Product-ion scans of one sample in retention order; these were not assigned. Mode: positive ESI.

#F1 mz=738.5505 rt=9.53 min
94.0759 (269); 127.0789 (264); 142.0527 (252); 175.1475 (232); 184.0736 (469); 185.0703 (222); 239.1566 (252); 243.2131 (565); 269.2274 (296); 299.1187 (217); 308.0987 (247); 401.1955 (212); 489.9749 (257); 618.6342 (282); 699.2040 (222); 736.4880 (348); 736.5922 (405); 738.5502 (10000)

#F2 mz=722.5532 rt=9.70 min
105.0489 (64); 110.1051 (99); 173.1313 (68); 184.0699 (233); 195.1362 (60); 272.2520 (78); 298.9604 (64); 325.1883 (64); 328.2492 (88); 338.2641 (79); 344.1700 (60); 359.2569 (157); 491.4438 (72); 520.4503 (77); 539.5237 (340); 540.5333 (159); 542.5052 (122); 722.5535 (10000)

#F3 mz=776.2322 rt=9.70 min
167.0561 (1032); 223.0618 (3467); 225.0421 (2076); 281.0507 (1635); 285.0068 (1953); 299.0612 (6611); 300.0631 (978); 341.0182 (1310); 355.0696 (10000); 356.0703 (3188); 357.0674 (1411); 359.0271 (3313); 360.0273 (1626); 371.1000 (2734); 372.1029 (882); 373.0813 (2050); 429.0898 (2314); 430.0869 (908)

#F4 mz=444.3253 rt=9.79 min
136.0475 (509); 136.0766 (935); 152.9894 (553); 176.1078 (503); 179.0703 (712); 184.0750 (712); 189.0041 (547); 204.1336 (693); 209.1267 (573); 247.1101 (541); 303.1561 (509); 346.2102 (789); 360.2377 (1158); 361.2480 (1024); 388.2609 (2157); 402.2924 (503); 429.3396 (541); 444.3245 (10000)

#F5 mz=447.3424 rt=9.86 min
132.0808 (410); 136.0769 (964); 149.0221 (2327); 179.0733 (420); 191.1038 (476); 204.1128 (378); 225.0403 (484); 314.1778 (378); 334.2173 (1140); 344.2345 (452); 361.2424 (431); 389.2664 (1020); 390.2762 (10000); 391.2794 (4023); 432.3076 (417); 444.3234 (3110); 445.2714 (417); 445.3270 (3386)

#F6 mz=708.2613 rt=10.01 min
333.0677 (597); 415.1036 (301); 433.1173 (623); 611.1833 (410); 651.2029 (1085); 652.2062 (331); 653.2042 (533); 654.2114 (301); 667.2363 (10000); 667.7355 (524); 668.2379 (4146); 669.2348 (4417); 670.2354 (1550); 671.2145 (709); 685.2447 (828); 686.2599 (416); 708.2649 (532)

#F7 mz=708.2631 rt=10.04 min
165.0916 (731); 209.0789 (553); 344.2912 (661); 354.9046 (520); 419.0767 (466); 419.1533 (466); 433.1348 (726); 435.1279 (650); 447.0240 (574); 463.0678 (498); 629.1873 (542); 651.2099 (1262); 653.2147 (471); 667.2332 (10000); 669.2361 (3267); 671.2225 (553); 685.2489 (1138); 690.2132 (661)

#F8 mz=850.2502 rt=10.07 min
167.0533 (1377); 223.0614 (2448); 281.0501 (1008); 285.0106 (1368); 286.0103 (782); 299.0615 (5122); 300.0630 (930); 341.0150 (843); 355.0695 (10000); 356.0705 (3279); 357.0700 (2180); 359.0285 (3799); 360.0255 (902); 371.1001 (2661); 372.1013 (1262); 373.0842 (1559); 429.0877 (2329); 430.0913 (1025)

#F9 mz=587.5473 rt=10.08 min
140.9046 (894); 173.0557 (527); 191.0998 (534); 220.0636 (881); 227.0617 (527); 234.2269 (547); 256.7965 (660); 369.3464 (547); 381.9840 (587); 411.1200 (660); 452.3710 (627); 550.9713 (554); 558.0214 (1575); 587.5525 (10000)

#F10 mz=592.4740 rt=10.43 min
80.9585 (211); 175.0943 (157); 188.1042 (252); 189.1083 (173); 202.1197 (862); 203.1245 (217); 204.1271 (227); 216.1346 (245); 217.1441 (1066); 218.1456 (245); 245.8558 (213); 329.1727 (210); 548.4033 (217); 564.4367 (180); 576.4405 (1361); 577.4473 (1288); 578.4401 (324); 592.4717 (10000)

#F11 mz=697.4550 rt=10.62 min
80.9571 (728); 117.1004 (604); 233.1733 (886); 235.1791 (728); 311.2889 (1367); 367.0903 (549); 372.2450 (735); 438.2888 (563); 639.4928 (10000); 640.5012 (3916); 641.4982 (1930); 657.4910 (632); 682.3964 (549); 695.4427 (577)

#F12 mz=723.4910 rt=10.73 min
439.2043 (1313); 440.2015 (312); 495.2649 (8149); 496.2684 (2905); 497.2700 (671); 551.3279 (10000); 552.3317 (3601); 553.3329 (699); 607.3904 (8291); 608.3928 (3201); 609.3992 (762); 663.4524 (5054); 664.4578 (2318); 665.4606 (652); 685.4363 (1570); 686.4443 (396)

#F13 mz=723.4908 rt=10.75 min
383.1417 (338); 439.2033 (2393); 440.2086 (445); 495.2654 (8428); 496.2693 (3132); 497.2690 (341); 551.3278 (10000); 552.3292 (3401); 553.3328 (635); 607.3897 (7773); 608.3949 (3096); 609.3967 (804); 663.4558 (3865); 664.4557 (2280); 665.4625 (463); 685.4331 (1488)

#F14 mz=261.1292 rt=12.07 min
81.0711 (692); 109.1000 (881); 125.0662 (680); 131.0725 (615); 146.1428 (787); 161.0690 (1071); 163.0958 (798); 174.0684 (840); 177.1097 (710); 183.0887 (816); 185.0988 (680); 189.0888 (994); 218.1602 (633); 220.1698 (1076); 231.0900 (698); 259.1127 (662); 259.1746 (952); 261.1272 (10000)

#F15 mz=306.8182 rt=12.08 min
100.0727 (786); 137.0907 (627); 165.0728 (598); 194.8662 (606); 196.0759 (851); 205.0776 (635); 213.1385 (562); 249.8961 (598); 250.1060 (656); 268.3106 (656); 293.1340 (635); 304.2235 (555); 304.2986 (1565); 305.1539 (10000); 305.3028 (1838)

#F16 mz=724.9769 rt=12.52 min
193.1235 (607); 296.9150 (580); 548.8139 (586); 582.0198 (1604); 582.7477 (696); 602.0279 (1035); 619.9270 (602); 622.0356 (707); 637.9545 (744); 677.9910 (707); 681.9495 (1947); 683.9435 (2966); 685.9626 (913); 701.9636 (10000); 702.9755 (1847); 703.9576 (8032); 711.9541 (2010); 724.9747 (617)

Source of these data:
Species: Mus musculus
MS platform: impact
Study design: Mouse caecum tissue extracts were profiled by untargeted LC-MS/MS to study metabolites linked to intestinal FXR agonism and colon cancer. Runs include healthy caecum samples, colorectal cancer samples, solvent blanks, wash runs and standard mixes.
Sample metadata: health: colorectal cancer; material: caecum tissue; method: C18 RP-UHPLC, Bruker Maxis Impact, positive ESI; extract: methanol-water (1:1)
Title: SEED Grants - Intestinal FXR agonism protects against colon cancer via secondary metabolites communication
